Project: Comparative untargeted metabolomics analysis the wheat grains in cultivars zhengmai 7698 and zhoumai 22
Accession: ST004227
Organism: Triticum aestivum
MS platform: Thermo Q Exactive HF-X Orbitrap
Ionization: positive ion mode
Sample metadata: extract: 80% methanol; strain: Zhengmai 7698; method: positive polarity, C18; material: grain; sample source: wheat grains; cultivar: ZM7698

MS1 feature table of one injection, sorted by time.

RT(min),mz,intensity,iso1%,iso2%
5.15,667.2857,8.8e6,50,-
5.15,667.5358,8.1e6,-,-
5.15,526.2135,6.7e6,25,-
5.15,667.0346,5.7e6,45,-
5.15,335.1239,5.6e6,17,-
5.15,153.0549,4.5e6,-,-
5.15,889.0444,3.8e6,148,-
5.15,261.1311,2.0e7,11,-
5.15,512.1377,8.4e6,21,-
5.15,243.0865,4.7e6,-,-
5.15,353.1343,3.9e6,-,-
5.16,164.0343,2.2e7,9,-
5.16,387.1916,1.8e7,24,-
5.16,231.1277,1.3e7,9,-
5.16,265.0685,1.1e7,14,-
5.16,476.1340,1.0e7,23,-
5.16,265.1549,8.7e6,18,-
5.16,339.1074,7.8e6,15,-
5.16,825.2427,5.0e6,44,-
5.16,499.1425,4.5e6,-,-
5.16,413.1421,3.8e6,-,-
5.17,541.1532,1.1e7,-,-
5.17,528.1673,7.7e6,22,-
5.17,227.0528,5.5e6,-,-
5.17,638.7749,5.3e6,59,-
5.17,639.0249,5.1e6,-,-
5.17,851.3640,3.3e6,84,-
5.19,229.1549,2.2e7,12,-
5.19,298.0971,1.7e7,12,-
5.19,151.0054,1.2e7,-,-
5.19,136.0619,7.5e6,-,-
5.19,324.1056,5.2e6,-,-
5.19,425.1055,5.0e6,-,-
5.19,189.1234,3.5e6,-,-
5.19,158.0966,2.2e7,12,-
5.19,474.1180,1.1e7,45,-
5.19,157.0836,8.9e6,-,-
5.19,411.0899,7.9e6,-,-
5.19,121.0287,5.3e6,-,-
5.19,638.5239,3.9e6,-,-
5.20,375.1162,7.8e6,21,-
5.20,257.0900,7.2e6,-,-
5.20,336.1078,7.0e6,-,-
5.20,433.1325,4.5e6,-,-
5.20,491.1374,4.5e6,-,-
5.21,189.0675,8.2e6,-,-
5.21,710.2408,6.6e6,39,-
5.21,713.2765,5.2e6,-,-
5.21,1163.2000,4.5e6,-,-
5.21,394.1646,3.7e6,-,-
5.21,727.2082,3.6e6,33,-
5.22,249.0613,8.0e6,-,-
5.22,872.8944,4.5e6,98,-
5.22,419.1187,4.0e6,-,-
5.22,221.5666,3.7e6,-,-
5.22,872.6434,3.6e6,155,-
5.22,503.0711,3.4e6,-,-
5.22,698.5168,3.3e6,-,-
5.23,623.2083,2.1e7,35,-
5.23,174.0916,2.0e7,12,-
5.23,409.1866,1.9e7,21,-
5.23,206.0948,1.7e7,-,-
5.23,189.0687,1.6e7,-,-
5.23,221.1287,1.5e7,15,-
5.23,117.0702,1.0e7,-,-
5.23,213.1710,9.7e6,-,-
5.23,411.1264,7.6e6,-,-
5.23,628.1873,6.9e6,28,-
5.23,467.1891,6.2e6,23,-
5.23,305.0220,5.9e6,-,-
5.23,471.1111,5.9e6,-,-
5.23,558.1433,5.8e6,-,-
5.23,289.0497,5.6e6,-,-
5.23,381.1159,5.5e6,-,-
5.23,235.1080,5.3e6,-,-
5.23,157.0763,5.1e6,-,-
5.23,140.0496,4.6e6,-,-
5.23,221.0927,4.5e6,-,-
5.23,327.0716,4.4e6,-,-
5.23,1395.4405,4.2e6,-,-
5.23,709.8116,3.9e6,-,-
5.23,703.2062,3.8e6,-,-
5.23,327.1418,3.5e6,-,-
5.23,653.2198,3.5e6,-,-
5.24,241.1049,1.0e7,-,-
5.24,137.0598,4.8e6,-,-
5.24,218.0813,4.3e6,-,-
5.24,1395.0415,4.3e6,-,-
5.24,256.1909,4.2e6,-,-
5.24,740.2509,3.7e6,-,-
5.24,699.1176,3.7e6,-,-
5.24,551.2239,3.5e6,-,-
5.25,425.1784,1.4e7,20,-
5.25,697.2812,1.1e7,38,-
5.25,581.1503,7.5e6,31,-
5.25,321.1924,5.3e6,-,-
5.25,527.1381,4.2e6,-,-
5.25,337.1420,3.8e6,-,-
5.26,369.1160,2.5e7,16,-
5.26,419.1526,1.6e7,16,-
5.26,475.2530,1.1e7,-,-
5.26,802.3282,9.2e6,61,-
5.26,481.1319,7.3e6,16,-
5.26,529.2399,6.1e6,-,-
5.26,453.2708,4.9e6,-,-
5.26,509.1844,4.3e6,-,-
5.26,543.1694,3.8e6,-,-
5.26,1395.2418,3.5e6,-,-
5.27,695.8068,6.2e6,-,-
5.27,579.1683,5.3e6,29,-
5.27,473.1423,4.7e6,-,-
5.27,583.1633,3.5e6,-,-
5.27,204.0872,3.4e6,-,-
5.27,433.1496,3.4e6,-,-
5.28,342.2388,1.1e7,18,-
5.28,454.2338,1.0e7,31,-
5.28,226.0689,8.6e6,-,-
5.28,695.5565,5.6e6,65,-
5.28,1162.5356,5.4e6,134,-
5.28,158.0813,4.4e6,-,-
5.28,1162.3688,4.1e6,171,-
5.28,695.3059,3.3e6,-,-
5.29,371.1967,2.4e7,25,-
5.29,349.1835,1.0e7,16,-
5.29,331.1001,9.5e6,-,-
5.29,513.1584,8.8e6,23,-
5.29,295.1153,7.4e6,-,-
5.29,361.1108,5.4e6,-,-
5.29,168.1245,5.3e6,-,-
5.29,1163.0353,5.3e6,-,-
5.29,427.1948,4.1e6,-,-
5.29,302.5854,4.0e6,34,-
5.29,549.1581,4.0e6,-,-
5.29,439.1579,3.8e6,-,-
5.29,402.1398,3.7e6,-,-
5.29,484.2443,3.5e6,-,-
5.29,555.2050,3.4e6,-,-
5.30,483.1481,4.0e6,-,-
5.30,343.1728,3.9e6,-,-
5.30,246.0740,3.8e6,-,-
5.31,169.0502,7.7e6,-,-
5.31,206.0427,7.0e6,-,-
5.31,194.0817,4.7e6,-,-
5.31,224.0922,3.3e6,-,-
5.32,547.1451,1.7e7,32,-
5.32,323.1104,4.5e6,-,-
5.33,301.1194,2.6e7,14,-
5.33,479.1741,1.4e7,21,-
5.33,293.0999,9.6e6,14,-
5.33,595.1663,9.0e6,32,-
5.33,225.1100,8.4e6,-,-
5.33,529.1348,3.9e6,-,-
5.34,393.2100,8.2e6,21,-
5.34,617.1482,5.1e6,30,-
5.34,715.1871,4.7e6,34,-
5.35,222.0765,5.2e6,-,-
5.35,188.0670,3.5e6,-,-
5.36,771.2138,2.0e7,43,12
5.36,219.0632,2.0e7,11,-
5.36,249.0738,1.9e7,13,-
5.36,406.1114,1.4e7,17,-
5.36,324.1057,1.3e7,-,-
5.36,197.0815,1.1e7,-,-
5.36,793.1957,1.1e7,44,-
5.36,227.0918,9.4e6,-,-
5.36,468.2499,7.6e6,29,-
5.36,261.1449,6.0e6,-,-
5.36,447.1480,5.1e6,-,-
5.36,114.0917,4.5e6,-,-
5.36,376.2234,3.9e6,-,-
5.36,377.1212,3.5e6,-,-
5.36,225.1714,3.5e6,-,-
5.36,881.2698,3.3e6,48,-
5.37,185.0813,2.2e7,-,-
5.37,325.1626,1.9e7,17,-
5.37,433.1346,1.0e7,24,-
5.37,498.2605,5.0e6,32,-
5.37,635.1957,4.3e6,-,-
5.37,366.1166,4.1e6,-,-
5.37,485.1096,4.0e6,-,-
5.37,405.1376,3.9e6,-,-
5.37,509.1754,3.7e6,-,-
5.37,490.2319,3.4e6,-,-
5.38,741.2036,1.8e7,39,10
5.38,251.1258,1.5e7,15,-
5.38,763.1855,1.1e7,37,-
5.38,437.2364,6.3e6,34,-
5.38,295.1294,5.5e6,-,-
5.38,413.1789,3.6e6,-,-
5.39,334.1402,1.6e7,15,-
5.39,249.1577,5.2e6,-,-
5.39,445.1478,3.6e6,-,-
5.40,189.1278,9.1e6,15,-
5.40,605.2214,7.6e6,31,-
5.40,371.1112,5.3e6,-,-
5.40,508.1799,5.2e6,-,-
5.40,533.1469,4.9e6,-,-
5.40,571.2372,4.2e6,35,-
5.40,449.1638,4.1e6,-,-
5.40,401.1788,4.0e6,-,-
5.40,202.0867,3.6e6,-,-
5.40,305.0637,3.5e6,-,-
5.41,559.1796,1.6e7,30,7
5.41,589.1901,1.5e7,33,-
5.41,181.0499,1.1e7,-,-
5.41,359.1702,9.7e6,18,-
5.41,149.0235,7.3e6,-,-
5.41,163.0392,6.2e6,-,-
5.41,281.1022,5.4e6,-,-
5.41,251.0907,5.3e6,-,-
5.41,481.2629,4.7e6,-,-
5.41,189.0162,4.7e6,-,-
5.41,219.1132,4.2e6,-,-
5.41,407.1684,3.6e6,-,-
5.42,233.0814,1.1e7,15,-
5.42,263.0918,1.0e7,16,-
5.42,535.1453,9.4e6,29,-
5.42,213.1110,4.9e6,-,-
5.43,413.1213,8.6e6,24,-
5.43,557.1276,5.0e6,-,-
5.43,301.1269,3.6e6,-,-
5.44,221.1153,7.6e6,-,-
5.44,211.0944,6.6e6,-,-
5.44,271.1156,4.7e6,-,-
5.44,263.1391,4.7e6,-,-
5.44,321.1314,3.9e6,-,-
5.45,199.0580,1.7e7,-,-
5.45,325.1398,1.5e7,16,-
5.45,207.1384,1.1e7,15,-
5.45,223.1421,8.0e6,-,-
5.45,297.1677,7.3e6,17,-
5.45,281.1364,6.2e6,-,-
5.45,247.0945,6.0e6,-,-
5.45,312.1657,4.9e6,-,-
5.45,283.1520,4.8e6,-,-
5.45,379.0908,4.6e6,-,-
5.45,619.2010,4.2e6,-,-
5.45,411.1643,3.3e6,-,-
5.46,439.1582,2.3e7,22,-
5.46,347.1218,2.1e7,16,-
5.46,206.0817,1.6e7,12,-
5.46,265.1415,1.2e7,-,-
5.46,592.2248,3.8e6,32,-
5.46,385.1610,3.7e6,-,-
5.47,193.0847,1.7e7,9,-
5.47,351.1059,1.1e7,15,-
5.47,603.2058,8.1e6,31,-
5.47,295.1520,5.4e6,-,-
5.47,291.0844,3.8e6,-,-
5.48,495.1846,1.5e7,27,-
5.48,305.1364,9.7e6,21,-
5.48,401.1599,8.4e6,23,-
5.48,689.2060,6.4e6,37,-
5.48,561.1587,4.1e6,-,-
5.48,529.1694,3.5e6,-,-
5.49,183.0994,1.2e7,9,-
5.49,361.1477,7.3e6,-,-
5.49,169.0471,6.0e6,-,-
5.49,288.0847,5.1e6,-,-
5.49,527.1537,4.7e6,-,-
5.49,335.1341,4.6e6,-,-
5.49,437.0972,3.8e6,-,-
5.49,521.2211,3.7e6,-,-
5.49,449.2630,3.4e6,-,-
5.50,421.1839,1.1e7,22,-
5.50,159.1019,9.7e6,-,-
5.50,445.1707,8.4e6,-,-
5.50,381.1890,4.5e6,-,-
5.50,397.1087,4.3e6,-,-
5.51,467.1532,1.9e7,21,-
5.51,249.1108,1.5e7,13,-
5.52,183.0657,2.4e7,10,-
5.52,401.1218,8.0e6,19,-
5.52,453.2466,6.2e6,-,-
5.52,221.0788,4.6e6,-,-
5.52,639.1917,4.4e6,30,-
5.52,617.1848,3.8e6,-,-
5.52,497.1429,3.4e6,-,-
5.53,172.0972,5.9e6,-,-
5.53,461.1635,5.1e6,-,-
5.53,218.1028,4.6e6,-,-
5.53,370.1218,4.2e6,-,-
5.53,149.0963,4.0e6,-,-
5.54,433.2786,2.5e7,20,10
5.54,425.1788,2.4e7,18,-
5.54,241.1437,1.8e7,12,-
5.54,240.0847,1.6e7,-,-
5.54,125.0600,1.1e7,-,-
5.54,457.1477,8.7e6,23,-
5.54,185.0815,8.3e6,-,-
5.54,171.0992,7.5e6,-,-
5.54,165.0886,6.5e6,-,-
5.54,155.0706,5.0e6,-,-
5.54,215.1258,4.7e6,-,-
5.54,137.0599,4.0e6,-,-
5.54,255.1209,3.8e6,-,-
5.54,313.0800,3.8e6,-,-
5.54,443.1684,3.5e6,-,-
5.55,210.1105,9.4e6,-,-
5.55,357.1164,5.1e6,-,-
5.55,254.1368,4.5e6,-,-
5.55,511.1794,4.3e6,-,-
5.55,429.1529,3.6e6,-,-
5.56,493.1898,1.5e7,19,-
5.56,485.1597,1.2e7,26,-
5.56,194.1155,1.1e7,-,-
5.56,135.0442,7.2e6,-,-
5.56,411.0903,5.0e6,-,-
5.57,226.1418,1.9e7,11,-
5.57,195.0658,1.5e7,11,-
5.57,411.1057,7.9e6,21,-
5.57,256.0795,6.7e6,-,-
5.57,133.1013,5.0e6,-,-
5.57,270.0952,4.4e6,-,-
5.57,155.1069,3.3e6,-,-
5.58,237.1102,1.8e7,12,-
5.58,239.1259,7.2e6,-,-
5.58,356.1165,6.9e6,-,-
5.58,208.0690,6.4e6,-,-
5.58,279.1207,5.7e6,-,-
5.58,471.1270,5.2e6,-,-
5.58,289.1412,5.0e6,-,-
5.59,473.1999,1.7e7,21,-
5.59,429.2468,1.6e7,22,-
5.59,431.2631,1.2e7,25,-
5.59,259.0945,6.4e6,-,-
5.59,575.3043,4.0e6,33,-
5.59,299.0869,3.6e6,-,-
5.59,341.1574,3.4e6,-,-
5.60,195.1022,1.6e7,11,-
5.60,217.0838,9.7e6,-,-
5.60,167.0708,8.8e6,-,-
5.60,189.1277,7.7e6,-,-
5.60,441.1163,7.2e6,21,-
5.60,225.1489,6.1e6,-,-
5.60,577.3206,6.0e6,30,-
5.60,983.2803,5.7e6,48,21
5.60,811.2798,5.2e6,41,-
5.60,427.1372,3.5e6,-,-
5.60,253.1413,3.3e6,-,-
5.61,207.1383,1.2e7,14,-
5.61,209.0814,1.1e7,-,-
5.61,239.0894,1.1e7,-,-
5.61,223.0944,6.3e6,-,-
5.61,175.0393,6.1e6,-,-
5.61,135.0806,4.6e6,-,-
5.61,681.2162,3.6e6,42,-
5.62,167.1042,9.8e6,-,-
5.62,241.0686,7.5e6,-,-
5.62,475.3260,3.6e6,-,-
5.63,361.1474,9.8e6,-,-
5.63,301.1075,8.2e6,20,-
5.63,427.2309,7.5e6,23,-
5.63,273.1312,4.9e6,-,-
5.63,621.1949,4.0e6,-,-
5.63,291.2434,3.9e6,-,-
5.63,123.0807,3.7e6,-,-
5.63,651.2057,3.5e6,43,-
5.63,261.0373,3.4e6,-,-
5.64,425.1212,1.6e7,21,-
5.64,233.0813,1.1e7,15,-
5.64,459.2573,1.0e7,22,-
5.64,235.0944,9.4e6,-,-
5.64,245.1152,6.5e6,-,-
5.64,397.1267,5.1e6,-,-
5.64,667.2367,4.5e6,32,-
5.64,325.1073,3.4e6,-,-
5.65,179.0707,1.1e7,-,-
5.65,309.1676,7.6e6,-,-
5.65,197.0787,7.4e6,-,-
5.65,457.2415,6.2e6,22,-
5.65,353.1364,4.4e6,-,-
5.65,355.1176,3.9e6,-,-
5.66,395.1105,1.1e7,24,-
5.66,343.1366,5.3e6,-,-
5.66,647.3255,4.2e6,29,-
5.67,411.2000,1.3e7,22,-
5.67,441.1527,1.1e7,23,-
5.67,1244.8151,4.3e6,97,-
5.67,431.2502,3.6e6,-,-
5.68,429.1736,7.1e6,-,-
5.68,393.1179,3.6e6,-,-
5.69,289.0685,1.2e7,15,-
5.69,561.3255,1.2e7,32,-
5.69,129.0548,9.3e6,-,-
5.69,161.0810,8.5e6,-,-
5.69,179.1073,6.4e6,-,-
5.69,241.1049,5.7e6,-,-
5.69,637.2263,3.8e6,-,-
5.70,285.1311,1.6e7,14,-
5.70,389.1421,1.5e7,16,-
5.70,359.1315,9.0e6,19,-
5.70,665.2216,5.9e6,38,-
5.70,227.1645,5.5e6,-,-
5.70,485.1595,5.2e6,-,-
5.70,209.1539,4.0e6,-,-
5.70,453.1734,3.6e6,-,-
5.71,497.1997,8.8e6,27,-
5.71,327.0841,4.2e6,-,-
5.72,249.1464,2.4e7,15,-
